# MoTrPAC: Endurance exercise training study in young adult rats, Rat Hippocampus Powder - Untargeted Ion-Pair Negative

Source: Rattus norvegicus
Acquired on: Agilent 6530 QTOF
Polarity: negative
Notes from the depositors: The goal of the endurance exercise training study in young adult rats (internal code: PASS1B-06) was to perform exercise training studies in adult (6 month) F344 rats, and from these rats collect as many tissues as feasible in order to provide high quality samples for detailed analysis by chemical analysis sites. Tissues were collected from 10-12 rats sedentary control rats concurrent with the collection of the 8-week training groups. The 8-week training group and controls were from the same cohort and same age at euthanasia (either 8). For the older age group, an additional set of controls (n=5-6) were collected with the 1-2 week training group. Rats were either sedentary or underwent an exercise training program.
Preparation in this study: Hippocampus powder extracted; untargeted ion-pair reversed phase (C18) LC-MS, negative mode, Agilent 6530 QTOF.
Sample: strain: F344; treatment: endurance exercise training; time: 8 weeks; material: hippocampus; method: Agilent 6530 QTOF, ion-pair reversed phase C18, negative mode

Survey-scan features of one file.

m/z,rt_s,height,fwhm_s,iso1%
850.929,373,2.2e3,7,-
970.888,373,2.2e3,6,-
357.000,373,2.1e3,8,-
1132.942,373,1.6e3,12,28
153.868,373,1.4e3,11,-
830.817,373,1.2e3,6,-
928.795,373,1.1e3,7,-
921.023,374,4.2e3,13,27
899.040,374,3.9e3,12,26
758.969,374,3.7e3,8,-
1181.051,374,2.3e3,12,35
1012.983,374,1.9e3,13,-
976.905,374,1.9e3,6,-
878.927,374,1.8e3,5,-
1034.969,374,1.4e3,13,-
654.977,374,1.4e3,14,-
958.972,374,1.1e3,25,-
1083.074,375,3.3e3,10,34
1040.981,375,1.7e3,14,-
752.953,375,1.6e3,15,-
1138.960,375,1.5e3,6,46
155.866,375,1.2e3,6,-
541.035,376,4.4e3,13,-
936.991,376,1.1e3,12,-
823.044,377,1.6e3,7,61
1175.034,377,1.5e3,11,45
358.948,379,1.7e3,14,-
915.005,379,1.5e3,12,-
195.811,380,1.3e3,3,-
660.992,381,1.8e3,14,-
803.070,381,1.1e3,11,-
872.912,382,1.1e3,6,-
1011.031,386,2.7e3,16,29
243.968,387,1.1e3,12,-
328.937,390,1.3e3,9,-
406.317,392,2.3e3,9,29
419.048,393,1.8e3,10,-
771.053,394,1.5e3,6,-
571.046,394,1.2e3,9,-
669.017,394,1.1e3,8,-
853.056,394,1.0e3,5,-
549.062,395,4.3e3,7,21
525.073,395,3.0e3,8,-
801.062,395,2.9e3,9,34
489.042,395,2.6e3,14,-
831.073,395,1.6e3,8,-
758.966,395,1.4e3,7,-
921.019,395,1.3e3,10,-
861.082,395,1.2e3,8,-
505.028,395,1.1e3,5,-
89.025,396,3.4e3,10,-
541.034,396,3.3e3,10,-
579.073,396,2.9e3,9,-
483.049,396,2.0e3,10,-
823.044,396,1.5e3,8,33
371.036,396,1.3e3,8,-
601.058,396,1.1e3,9,-
547.053,396,1.1e3,8,-
807.080,396,1.0e3,8,-
459.004,396,9.9e2,4,-
201.038,396,9.9e2,8,-
358.948,397,2.9e3,4,20
660.994,397,1.6e3,7,-
116.929,397,1.3e3,13,-
943.006,397,1.1e3,9,-
346.296,397,9.8e2,14,-
203.082,398,1.8e3,3,-
283.065,398,1.1e3,4,-
735.031,399,1.3e3,3,-
178.885,399,1.2e3,7,-
289.033,399,1.1e3,9,-
319.044,400,1.0e3,10,-
453.019,401,4.0e3,9,-
713.048,401,3.3e3,8,-
907.043,401,2.5e3,7,-
641.002,401,2.2e3,7,-
491.055,401,2.0e3,8,-
401.025,401,1.4e3,7,-
932.972,401,1.3e3,6,-
766.970,401,1.2e3,9,-
560.952,401,1.1e3,6,-
923.010,401,1.0e3,5,-
565.033,401,1.0e3,4,-
1013.021,402,3.2e3,8,-
917.003,402,2.6e3,9,31
1110.997,402,2.3e3,7,36
1079.057,402,2.3e3,6,-
744.988,402,2.0e3,9,32
885.060,402,2.0e3,6,-
938.984,402,1.8e3,7,-
841.010,402,1.8e3,7,-
723.006,402,1.8e3,7,-
386.984,402,1.7e3,9,-
1101.034,402,1.5e3,7,-
834.996,402,1.4e3,7,-
1035.005,402,1.0e3,8,-
1114.959,402,1.0e3,7,-
655.042,402,1.0e3,10,-
1167.071,402,1.0e3,5,-
985.023,403,2.5e3,6,-
